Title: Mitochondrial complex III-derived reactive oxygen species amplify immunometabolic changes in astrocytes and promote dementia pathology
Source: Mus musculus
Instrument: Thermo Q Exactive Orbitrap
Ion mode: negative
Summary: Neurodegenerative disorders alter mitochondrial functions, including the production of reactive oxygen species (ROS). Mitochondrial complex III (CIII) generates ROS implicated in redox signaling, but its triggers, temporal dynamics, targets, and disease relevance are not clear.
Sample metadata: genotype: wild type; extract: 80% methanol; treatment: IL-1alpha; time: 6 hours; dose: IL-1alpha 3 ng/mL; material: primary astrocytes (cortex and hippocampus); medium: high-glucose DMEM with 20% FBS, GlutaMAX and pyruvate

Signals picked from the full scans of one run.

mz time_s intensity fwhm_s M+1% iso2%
406.075 779 3.7e4 12 - -
458.852 781 6.9e4 16 - -
379.955 781 5.4e4 10 - -
156.998 781 5.3e4 36 - -
434.930 781 4.4e4 9 - -
826.762 781 4.2e4 22 - -
127.999 781 3.9e4 15 - -
116.043 781 2.6e4 20 - -
133.004 782 1.4e5 14 - -
336.954 782 9.5e4 11 - -
331.947 782 8.3e4 11 - -
308.098 782 6.8e4 16 - -
131.071 782 5.7e4 19 - -
350.950 782 5.5e4 10 - -
97.040 782 5.4e4 22 - -
115.007 782 5.3e4 10 - -
417.020 782 3.3e4 27 - -
350.937 782 3.1e4 9 - -
154.999 782 2.8e4 22 - -
159.102 782 2.5e4 25 - -
194.997 782 2.5e4 12 - -
274.025 783 3.8e5 10 - -
132.973 783 2.0e5 16 - -
94.030 783 1.1e5 368 - -
125.044 783 7.6e4 291 - -
391.966 783 4.8e4 10 - -
227.201 783 3.9e4 28 - -
144.038 783 2.9e4 6 - -
266.967 784 1.6e5 17 - -
252.973 784 1.2e5 11 - -
114.936 784 6.9e4 6 - -
232.939 784 6.4e4 17 - -
941.844 784 5.5e4 12 - -
129.031 784 4.8e4 36 - -
163.040 784 4.2e4 11 - -
338.988 786 1.5e5 15 - -
290.981 786 1.4e5 10 - -
116.972 786 3.5e4 27 - -
308.992 787 2.1e5 9 - -
821.888 787 1.7e5 22 34 24
196.013 787 1.4e5 12 - -
919.865 787 1.2e5 11 35 -
215.005 787 9.9e4 13 - -
99.045 787 5.6e4 196 - -
171.041 787 3.4e4 22 - -
241.012 788 2.1e5 16 - -
734.901 788 9.0e4 18 - -
386.969 788 6.5e4 7 - -
124.051 788 5.4e4 7 - -
351.104 788 4.8e4 9 - -
168.030 788 4.6e4 12 - -
308.968 788 4.5e4 21 - -
832.876 788 4.2e4 6 - -
163.015 788 3.9e4 31 - -
121.041 788 3.6e4 13 - -
139.007 788 3.6e4 38 - -
178.051 788 3.5e4 24 - -
701.941 789 8.0e4 16 - -
147.020 789 7.3e4 280 - -
90.028 789 6.7e4 184 - -
132.992 789 4.7e4 13 - -
686.909 789 4.0e4 8 - -
627.434 789 3.9e4 12 - -
162.031 789 3.5e4 10 - -
603.965 790 3.3e5 21 14 -
272.947 790 7.6e4 33 - -
661.978 790 7.3e4 10 - -
286.979 790 6.7e4 15 - -
843.868 790 6.2e4 30 - -
217.003 790 5.2e4 13 - -
132.998 790 4.2e4 9 - -
675.922 792 1.3e5 17 - -
233.154 792 6.5e4 27 - -
685.912 792 5.4e4 22 - -
253.093 792 4.5e4 53 - -
573.963 792 4.0e4 13 - -
155.035 792 4.0e4 23 - -
193.072 792 3.5e4 60 - -
311.469 793 3.7e5 17 36 -
264.976 793 2.8e5 13 27 -
313.462 793 2.7e5 13 - -
674.923 793 2.3e5 16 48 -
252.490 793 2.1e5 13 - -
349.054 793 1.6e5 21 - -
294.986 793 1.5e5 15 - -
236.987 793 1.5e5 12 - -
260.860 793 1.0e5 12 - -
242.985 793 6.9e4 271 - -
781.455 793 6.7e4 10 102 -
724.412 793 6.2e4 11 - -
167.046 793 5.3e4 30 - -
235.991 793 4.9e4 12 - -
735.900 793 4.9e4 21 - -
283.461 793 4.6e4 10 - -
908.959 793 4.4e4 7 - -
82.041 793 3.8e4 269 - -
141.056 793 3.5e4 270 - -
286.478 794 2.3e5 12 - -
576.946 794 2.1e5 16 72 -
316.954 794 1.9e5 13 - -
392.903 794 1.1e5 12 - -
830.443 794 8.8e4 11 - -
334.481 794 8.7e4 10 - -
879.431 794 8.1e4 7 - -
321.480 794 7.8e4 7 - -
152.035 794 7.3e4 292 - -
187.010 794 7.0e4 22 - -
212.980 794 6.7e4 8 - -
315.958 794 6.6e4 11 - -
187.097 794 6.5e4 289 - -
563.934 794 6.2e4 15 - -
890.418 794 6.2e4 12 - -
291.027 794 6.1e4 298 - -
509.946 794 4.5e4 7 - -
129.092 794 4.2e4 292 - -
546.502 795 3.3e5 13 47 -
535.037 795 2.1e5 16 - -
166.993 795 1.9e5 308 - -
263.460 795 1.3e5 16 - -
319.043 795 1.2e5 29 - -
156.912 795 1.2e5 18 - -
609.960 795 1.2e5 16 36 -
577.945 795 1.1e5 12 - -
565.962 795 1.1e5 13 49 -
272.480 795 1.1e5 11 - -
529.957 795 7.2e4 8 - -
636.926 795 5.7e4 11 - -
508.012 795 5.2e4 13 - -
860.473 795 5.0e4 12 68 -
152.046 795 4.7e4 8 - -
178.978 795 4.4e4 21 - -
198.959 795 3.5e4 82 - -
879.933 795 3.3e4 10 - -
145.025 795 3.1e4 30 - -
98.025 797 2.3e5 269 - -
626.435 797 1.1e5 13 - -
158.082 797 6.3e4 294 - -
138.031 797 6.2e4 277 - -
361.452 797 6.0e4 17 - -
173.082 797 5.2e4 41 - -
939.405 797 4.5e4 12 - -
119.025 797 4.3e4 200 - -
126.499 797 3.0e4 11 - -
595.490 798 9.7e4 12 50 -
141.264 798 7.6e4 11 - -
655.468 798 6.0e4 12 - -
171.066 798 5.8e4 268 - -
135.031 798 5.8e4 26 - -
588.027 798 5.7e4 16 - -
140.012 798 5.7e4 20 - -
172.098 798 4.2e4 25 - -
97.029 798 3.8e4 72 - -
114.028 798 3.8e4 73 - -
501.858 798 3.0e4 7 - -
166.014 798 2.5e4 16 - -
149.009 799 3.0e5 15 - -
142.014 799 5.1e4 103 - -
783.888 799 3.5e4 20 - -
628.937 799 3.1e4 12 - -
647.916 800 1.2e5 26 - -
685.007 800 1.1e5 16 - -
663.024 800 8.9e4 15 - -
287.995 800 6.9e4 26 - -
225.985 800 4.3e4 11 - -
161.036 800 4.2e4 158 - -
704.457 800 4.0e4 16 - -
536.068 800 3.5e4 9 - -
358.947 800 3.4e4 10 - -
241.989 800 3.4e4 14 - -
281.124 800 3.4e4 258 - -
372.436 800 3.0e4 11 - -
745.893 801 1.1e5 31 33 -
587.030 801 8.1e4 16 - -
270.002 801 3.3e4 9 - -
606.480 801 3.3e4 7 - -
121.040 801 2.7e4 12 - -
165.019 803 1.7e5 16 - -
454.976 803 7.7e4 12 - -
139.040 803 2.9e4 16 - -
171.006 803 2.8e4 15 - -
151.051 804 6.3e4 295 - -
782.982 804 6.2e4 12 - -
135.050 804 6.1e4 46 - -
170.997 804 5.3e4 36 - -
167.035 804 5.2e4 268 - -
108.045 804 4.3e4 277 - -
178.044 804 3.7e4 49 - -
112.052 804 3.1e4 63 - -
261.027 804 3.0e4 12 - -
116.043 804 2.8e4 64 - -
171.041 805 2.7e4 26 - -
96.944 805 2.6e4 15 - -
149.061 805 2.6e4 23 - -
742.068 806 2.1e5 15 29 -
414.846 806 1.9e5 18 - -
500.972 806 1.2e5 13 - -
194.955 806 6.3e4 15 - -
458.852 806 6.3e4 23 - -
628.371 806 3.6e4 11 - -
203.140 806 3.1e4 17 - -
